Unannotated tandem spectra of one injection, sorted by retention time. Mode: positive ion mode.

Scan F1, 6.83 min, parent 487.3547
Top, >50%: 487.359 | Mid, 5-20%: 95.084,98.922,117.060,193.097,221.916,231.118,288.750,291.723,299.856,305.838,362.368,372.136,382.715,401.210,422.061,429.048,469.883

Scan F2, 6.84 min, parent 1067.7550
Top, >50%: 553.376 | High, 20-50%: 198.957,226.955,291.876,307.267,431.059,449.896,458.703,487.224,501.682,537.392,538.397,554.380,555.366 | Mid, 5-20%: 384.055,385.254,551.421,554.211

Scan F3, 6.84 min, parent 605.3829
Top, >50%: 103.143,537.395,538.402,603.406 | High, 20-50%: 216.978,271.152,279.085,284.215,310.681,342.253,371.158,419.444,449.141,477.242,483.711,505.197,603.478,603.566

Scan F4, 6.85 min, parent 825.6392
Top, >50%: 537.386 | High, 20-50%: 217.970,311.246,538.400 | Mid, 5-20%: 263.874,309.195,322.873,511.114,537.278,540.359,559.141,580.789,641.773,700.997,731.904,735.095,814.711,823.592

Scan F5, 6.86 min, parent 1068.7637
Top, >50%: 553.370,554.377 | High, 20-50%: 226.954,537.409,555.372 | Mid, 5-20%: 128.961,313.183,386.873,497.208,529.844,538.392,544.703,551.423,556.360,604.862,623.064,709.189,1065.456

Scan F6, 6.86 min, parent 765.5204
Top, >50%: 200.950,482.246,537.399,591.118,705.812 | High, 20-50%: 144.932,159.862,211.166,249.108,250.177,265.957,353.815,425.145,569.335,585.307,628.057,644.029,723.337

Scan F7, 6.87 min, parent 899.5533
Top, >50%: 385.170,537.395 | High, 20-50%: 142.939,158.962,387.175,439.321,640.760,897.616 | Mid, 5-20%: 107.965,249.180,309.157,352.888,383.201,385.305,387.124,388.292,538.410,539.398

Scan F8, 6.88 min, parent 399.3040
Top, >50%: 399.308 | Mid, 5-20%: 135.009,137.136,160.986,185.238,187.911,253.909,283.263,292.864,296.293,298.910,311.310,341.323,380.321,395.118 | Low, <5%: 199.064

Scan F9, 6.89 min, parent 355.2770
Top, >50%: 97.043,99.063,101.042,220.871,247.176,254.254,273.186 | High, 20-50%: 250.237,293.003 | Mid, 5-20%: 117.071,348.977

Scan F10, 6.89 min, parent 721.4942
Top, >50%: 135.004,142.936,174.194,175.961,184.887,226.956,227.964,233.086,270.982,275.926,333.935,371.167,383.179,403.026,525.300,549.153,561.201,583.099

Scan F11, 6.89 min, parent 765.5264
Top, >50%: 765.534 | High, 20-50%: 345.912,537.398 | Mid, 5-20%: 241.923,250.188,252.964,356.291,410.178,437.238,491.694,538.399,538.437,562.942,569.349,645.459,657.290,661.429,703.878

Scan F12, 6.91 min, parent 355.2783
Top, >50%: 355.282 | High, 20-50%: 163.142,193.053,254.216 | Low, <5%: 169.981

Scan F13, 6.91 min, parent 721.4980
Top, >50%: 163.076,177.135,203.063,226.952,293.873,310.843,381.894,411.832,413.911,423.244,461.863,523.760,618.473,669.413 | High, 20-50%: 278.886,365.901,462.274,605.147

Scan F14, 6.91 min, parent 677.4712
Top, >50%: 677.481 | Mid, 5-20%: 127.989,128.955,131.930,200.955,216.978,226.953,265.937,281.060,294.033,309.140,356.140,427.274,473.220,537.463,538.399,551.623,586.781

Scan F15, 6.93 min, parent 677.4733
Top, >50%: 677.480 | Mid, 5-20%: 182.895,211.982,216.981,219.976,229.234,245.022,260.892,298.885,322.330,349.185,350.730,421.677,483.795,490.313,537.396,538.390,613.424

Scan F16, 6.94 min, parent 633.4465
Top, >50%: 119.089,123.090,135.074,160.991,323.335,359.151,365.139,389.304,413.194,437.238,518.652,537.384,588.484,600.841,615.995,630.604 | High, 20-50%: 209.209,477.942

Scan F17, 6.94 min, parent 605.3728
Top, >50%: 132.981,537.397,538.399,539.400,570.323,602.364 | High, 20-50%: 158.970,185.946,219.000,261.188,261.915,262.998,265.970,299.960,393.841,492.236,557.421,603.170

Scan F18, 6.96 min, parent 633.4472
Top, >50%: 633.454 | Mid, 5-20%: 158.964,226.950,230.118,235.945,240.958,268.142,301.074,326.319,350.163,350.279,391.179,437.250,441.485,465.751,559.838,585.826,631.258

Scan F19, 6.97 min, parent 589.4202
Top, >50%: 589.427 | Mid, 5-20%: 164.066,184.892,192.956,238.222,316.203,335.231,372.455,385.206,393.205,416.266,431.981,444.006,448.070,460.760,465.892,547.252,584.411

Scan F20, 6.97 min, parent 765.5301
Top, >50%: 537.393,765.529 | High, 20-50%: 538.398,623.377 | Mid, 5-20%: 135.006,207.107,234.864,264.870,284.256,305.173,311.295,468.323,483.156,582.868,658.325,673.574,693.482,742.963

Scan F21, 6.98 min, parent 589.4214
Top, >50%: 589.429 | Mid, 5-20%: 122.056,154.032,158.185,184.889,252.904,289.197,335.224,414.287,442.711,454.939,469.840,472.199,557.341,587.557 | Low, <5%: 103.986,288.203,532.316

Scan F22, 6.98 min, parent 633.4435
Top, >50%: 101.944,199.171,217.075,226.949,252.882,311.123,327.233,332.798,332.841,370.836,406.185,421.154,450.180,519.051,545.340,595.311,600.441 | High, 20-50%: 342.202

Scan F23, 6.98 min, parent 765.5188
Top, >50%: 763.512,765.518 | High, 20-50%: 132.986,143.012,250.186,272.166,335.862,385.168,387.191,496.928,499.808,531.931,537.392,538.394,539.394,633.451,654.827,748.599

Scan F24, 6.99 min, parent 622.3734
Top, >50%: 240.958,242.961,409.130,411.131,537.390,539.408 | High, 20-50%: 159.972,277.051,284.991,319.176,340.356,361.221,367.833,371.250,412.139,538.381,539.373,566.854

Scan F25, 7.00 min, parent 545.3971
Top, >50%: 145.095,162.935,165.938,182.948,190.960,209.114,231.000,231.954,234.963,247.026,331.112,347.172,349.188,382.307,403.150,479.044,543.274 | High, 20-50%: 184.892

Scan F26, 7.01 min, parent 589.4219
Top, >50%: 589.427 | High, 20-50%: 151.075,219.180,383.194 | Mid, 5-20%: 187.153,193.119,238.050,257.278,282.293,288.206,295.304,331.181,369.324,416.194,495.373,511.187,545.405,550.287

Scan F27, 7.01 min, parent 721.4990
Top, >50%: 721.502 | High, 20-50%: 279.148,385.192 | Mid, 5-20%: 156.958,230.991,254.985,284.887,364.927,382.793,385.164,386.830,473.753,510.189,515.900,537.394,538.390,539.401,658.147

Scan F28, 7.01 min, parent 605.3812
Top, >50%: 537.400,538.400 | High, 20-50%: 144.961,162.938,192.995,539.387 | Mid, 5-20%: 151.156,213.105,233.077,238.074,246.139,259.111,287.848,327.190,368.147,484.369,565.050,570.328

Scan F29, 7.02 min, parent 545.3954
Top, >50%: 545.403 | Mid, 5-20%: 136.961,145.103,194.006,213.117,214.922,234.956,236.955,252.964,275.024,292.227,299.137,333.118,438.146,477.203,503.307,540.060,543.387

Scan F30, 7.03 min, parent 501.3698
Top, >50%: 501.374 | Mid, 5-20%: 116.974,120.049,128.950,133.089,215.030,303.064,305.153,306.159,316.235,441.268,457.358,464.674,486.500 | Low, <5%: 173.108,345.184,411.320,451.220

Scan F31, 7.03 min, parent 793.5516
Top, >50%: 537.393,793.559 | High, 20-50%: 184.884,278.893,279.200,313.142,336.687,409.256,426.509,429.783,435.384,463.186,467.092,536.901,538.367,539.410,722.513,773.881

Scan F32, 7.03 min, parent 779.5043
Top, >50%: 779.503 | High, 20-50%: 274.140,337.879,351.118,371.178,375.253,385.188,415.764,459.663,515.146,708.496 | Mid, 5-20%: 537.413,538.387,595.385,601.246,694.010,718.811,773.078

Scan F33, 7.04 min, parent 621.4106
Top, >50%: 168.942,224.939,240.960,242.957,537.400,621.418 | High, 20-50%: 124.932,172.070,175.046,202.976,214.080,219.976,404.186,448.189,459.211,510.131,538.404,579.325

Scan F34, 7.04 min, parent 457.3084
Top, >50%: 127.928,185.155,211.117,232.233,253.760,259.191,285.190,287.257,313.213,331.206,399.224 | High, 20-50%: 261.127,306.253,327.792,335.228,372.167,411.154,420.244

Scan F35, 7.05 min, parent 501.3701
Top, >50%: 95.088,134.997,141.058,195.060,199.154,233.786,258.246,290.912,294.132,305.156,346.786,398.719,401.206,479.005,499.056,499.381 | High, 20-50%: 358.266,413.381

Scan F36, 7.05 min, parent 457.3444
Top, >50%: 457.347 | Mid, 5-20%: 137.178,141.818,228.782,231.112,236.970,262.141,301.137,346.694,363.142,368.284,410.214,411.178,436.223,449.504,453.247,455.308,455.652

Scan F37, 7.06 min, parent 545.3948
Top, >50%: 545.400 | High, 20-50%: 123.114,129.983,156.142,175.004,180.940,212.169,220.982,230.997,238.957,262.141,273.050,293.072,403.182,420.774,470.320,511.840,543.395

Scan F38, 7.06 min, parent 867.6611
Top, >50%: 537.393 | High, 20-50%: 538.402,539.400 | Mid, 5-20%: 182.228,182.897,218.923,273.109,288.923,311.306,343.027,349.211,355.266,406.931,540.434,553.111,580.089,822.565,828.771

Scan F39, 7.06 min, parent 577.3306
Top, >50%: 240.957,242.966,409.191 | High, 20-50%: 109.101,134.942,139.119,167.802,168.932,188.946,241.960,265.130,287.149,371.189,410.150,411.152,522.431,556.482,575.415

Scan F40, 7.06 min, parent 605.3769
Top, >50%: 537.394 | High, 20-50%: 538.402,539.380 | Mid, 5-20%: 163.107,219.177,227.202,228.999,268.126,271.156,320.878,323.199,353.277,369.228,410.178,540.203,582.498,601.784,602.442

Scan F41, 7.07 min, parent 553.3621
Top, >50%: 129.985,157.095,198.121,218.146,252.882,266.138,297.280,299.364,328.945,412.248,419.305,479.344,527.176,550.629,551.322,551.365 | High, 20-50%: 176.140,551.628

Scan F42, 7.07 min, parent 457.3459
Top, >50%: 457.350 | Mid, 5-20%: 128.054,139.164,145.066,157.145,227.084,231.009,246.197,322.805,328.779,375.916,402.450,403.177,403.261,410.867,412.086,440.393,455.333

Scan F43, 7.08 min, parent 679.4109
Top, >50%: 679.415 | High, 20-50%: 537.391,677.466 | Mid, 5-20%: 128.959,164.112,201.093,242.151,267.123,279.091,323.184,423.902,537.305,540.405,544.888,607.974,609.324,643.301,644.407

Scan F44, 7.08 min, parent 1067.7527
Top, >50%: 553.368 | High, 20-50%: 537.388,538.406,555.375 | Mid, 5-20%: 175.148,301.914,372.873,388.236,465.377,538.912,548.369,551.437,552.424,553.254,554.372,557.285,746.846,824.986

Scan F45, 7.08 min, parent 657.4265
Top, >50%: 267.124,323.184 | High, 20-50%: 163.112,219.176,324.188,379.246,433.188 | Mid, 5-20%: 108.050,150.059,161.082,220.176,263.159,267.087,329.111,329.241,366.205,492.797,528.333

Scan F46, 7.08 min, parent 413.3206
Top, >50%: 413.322 | Mid, 5-20%: 101.058,107.051,134.071,209.088,228.279,296.214,298.861

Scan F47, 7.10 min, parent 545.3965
Top, >50%: 545.405 | Mid, 5-20%: 180.949,189.981,195.035,232.991,235.016,240.991,254.212,265.982,289.155,313.099,329.082,347.145,394.077,435.179,471.074,496.400,535.788

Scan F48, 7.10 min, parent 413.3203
Top, >50%: 413.320 | Mid, 5-20%: 162.972,185.886,205.110,216.975,289.216,301.146,317.907,347.835,350.055,367.047,378.408,405.675

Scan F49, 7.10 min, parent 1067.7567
Top, >50%: 553.255,553.373,554.370 | High, 20-50%: 554.264 | Mid, 5-20%: 237.157,244.934,294.859,372.220,444.873,527.537,537.395,549.880,551.410,554.310,555.269,555.361,555.389,573.396

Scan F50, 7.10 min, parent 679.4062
Top, >50%: 165.062,185.048,537.385,538.395,540.307,677.478 | High, 20-50%: 135.011,180.953,184.889,195.093,222.967,277.905,324.076,393.208,406.264,408.172,412.890,419.215

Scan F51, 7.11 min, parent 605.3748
Top, >50%: 537.391 | High, 20-50%: 130.926,159.980,268.090,300.808,306.280,331.122,335.201,379.299,387.315,496.235,505.342,538.399,541.701,544.321,547.316,584.400,603.432

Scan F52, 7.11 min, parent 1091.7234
Top, >50%: 577.331,579.332 | High, 20-50%: 578.342,580.340 | Mid, 5-20%: 240.963,242.962,244.956,266.138,318.901,344.425,409.146,413.129,464.213,466.863,530.283,531.875,576.326,615.866

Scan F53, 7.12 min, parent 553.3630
Top, >50%: 106.064,117.962,118.076,135.120,141.093,143.088,149.027,173.089,177.087,230.997,248.925,252.879,297.830,298.328,388.248,539.111,551.352,551.625

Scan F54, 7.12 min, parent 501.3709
Top, >50%: 501.376 | Mid, 5-20%: 305.142,356.332 | Low, <5%: 107.967,133.071,165.086,191.031,197.083,225.946,230.740,325.249,392.081,430.724,434.014,463.207,464.184,499.167,499.496

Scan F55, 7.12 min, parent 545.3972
Top, >50%: 545.402 | Mid, 5-20%: 134.937,162.939,169.021,178.951,180.951,185.092,216.987,218.982,221.016,311.299,327.791,329.111,331.122,369.893,488.380,498.372,531.526

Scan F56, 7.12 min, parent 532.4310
Top, >50%: 119.087,133.034,143.014 | High, 20-50%: 105.003,115.017,144.014,144.968,161.037,235.163,276.143,313.275,342.279,363.179,385.183,422.193,447.258,529.358,530.383

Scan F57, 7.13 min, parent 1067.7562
Top, >50%: 553.259 | High, 20-50%: 553.363,554.259 | Mid, 5-20%: 361.248,525.879,538.398,555.269,555.369 | Low, <5%: 266.083,293.930,307.759,537.397,544.387,552.095,554.028,554.374,729.300,983.779

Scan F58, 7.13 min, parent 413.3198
Top, >50%: 153.056,295.208 | High, 20-50%: 105.849,131.957,159.990,215.780,241.084,273.152,273.293,323.095,366.426,391.199,396.246,397.300 | Mid, 5-20%: 182.900

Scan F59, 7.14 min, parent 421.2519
Top, >50%: 153.055,421.257 | High, 20-50%: 137.066,152.893,155.161,157.985,171.139,176.926,197.128,242.914,249.123,309.129,361.240,392.267,419.228 | Mid, 5-20%: 279.085

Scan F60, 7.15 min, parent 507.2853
Top, >50%: 100.090,105.071,151.069,179.069,188.113,198.085,447.271,505.342 | High, 20-50%: 187.126,197.075,217.180,223.134,253.141,301.002,321.944,336.158,460.188,468.857

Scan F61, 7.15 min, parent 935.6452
Top, >50%: 421.257 | High, 20-50%: 422.265,537.397,539.391 | Mid, 5-20%: 140.897,153.056,221.052,265.963,300.329,315.817,392.188,421.436,423.261,492.281,536.296,537.292,538.197,538.405

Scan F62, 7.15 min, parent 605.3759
Top, >50%: 537.395,603.410 | High, 20-50%: 538.401 | Mid, 5-20%: 158.962,165.095,197.976,214.211,240.093,240.137,272.787,273.218,299.822,371.169,421.203,536.808,557.397,575.406,603.072

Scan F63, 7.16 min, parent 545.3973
Top, >50%: 118.924,140.147,207.102,216.978,217.016,232.965,234.946,245.022,329.109,403.158,421.154,545.402 | High, 20-50%: 128.950,182.954,190.976,237.001,330.110,543.397

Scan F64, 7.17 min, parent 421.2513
Top, >50%: 107.050,153.056 | High, 20-50%: 107.971,125.063,134.942,135.042,146.979,149.027,154.057,171.067,200.871,234.995,250.108,309.139,310.132,361.231 | Mid, 5-20%: 321.141,362.251

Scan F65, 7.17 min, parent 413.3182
Top, >50%: 413.324 | Mid, 5-20%: 101.058,102.053,106.036,153.060,180.986,188.222,228.150,229.985,271.205,283.267,305.111,327.687,353.108,366.018,397.427,402.934,411.307

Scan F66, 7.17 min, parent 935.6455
Top, >50%: 421.256 | High, 20-50%: 422.257,537.394 | Mid, 5-20%: 153.056,154.064,310.132,313.882,421.096,423.267,539.392 | Low, <5%: 209.120,233.010,290.043,346.078,402.950,408.888,419.191,421.332

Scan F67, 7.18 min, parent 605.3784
Top, >50%: 537.395,603.403 | High, 20-50%: 178.164,538.432,539.373 | Mid, 5-20%: 128.954,129.989,255.108,262.166,268.856,273.211,309.244,322.384,337.121,385.172,568.285,570.508,603.486

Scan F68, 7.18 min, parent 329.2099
Top, >50%: 136.937,301.084 | High, 20-50%: 116.933,135.940,139.939,140.986,142.988,149.107,162.936,167.928,178.940,180.945,188.137,194.857,218.985,224.978,232.982,327.168

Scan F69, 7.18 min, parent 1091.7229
Top, >50%: 577.332,578.332,579.329 | High, 20-50%: 240.959,409.149,538.397,580.336 | Mid, 5-20%: 346.775,368.738,410.151,411.155,508.171,518.385,564.174,575.467,577.390,579.416,581.338

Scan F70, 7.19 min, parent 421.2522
Top, >50%: 153.055 | High, 20-50%: 125.060,126.062,135.041,135.968,154.062,171.064,184.886,362.236 | Mid, 5-20%: 107.049,181.139,187.126,196.121,202.867,222.979,249.114,309.135,325.734

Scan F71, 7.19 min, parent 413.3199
Top, >50%: 413.325 | Mid, 5-20%: 123.090,153.058,167.055,250.174,371.181,373.285,378.038,397.190 | Low, <5%: 266.051,293.709,398.413

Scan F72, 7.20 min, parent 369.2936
Top, >50%: 369.297 | Mid, 5-20%: 130.160,137.003,181.160,182.924,191.034,212.156,227.117,256.156,256.187,268.978,283.270,290.155,312.322,324.321 | Low, <5%: 256.041,324.758,324.948

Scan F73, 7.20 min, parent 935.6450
Top, >50%: 421.256 | High, 20-50%: 422.261,537.401 | Mid, 5-20%: 153.055,171.063,309.135,361.236,423.268,538.395 | Low, <5%: 135.050,152.987,226.018,227.119,249.105,295.721,366.891,418.169,537.518

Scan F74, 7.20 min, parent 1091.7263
Top, >50%: 577.336,579.332 | High, 20-50%: 411.147,578.336,580.327 | Mid, 5-20%: 119.929,168.943,222.160,240.960,242.959,288.787,383.218,399.693,409.146,410.161,446.883,447.906,537.412

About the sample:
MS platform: maXis
Study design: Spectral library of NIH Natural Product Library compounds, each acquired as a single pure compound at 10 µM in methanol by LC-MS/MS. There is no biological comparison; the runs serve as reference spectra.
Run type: standard
Material: natural product library compound MLS000876987
Method: Bruker maXis qTOF, positive ESI, C18 reversed phase LC-MS/MS
Title: NIH Natural Products Library
MassIVE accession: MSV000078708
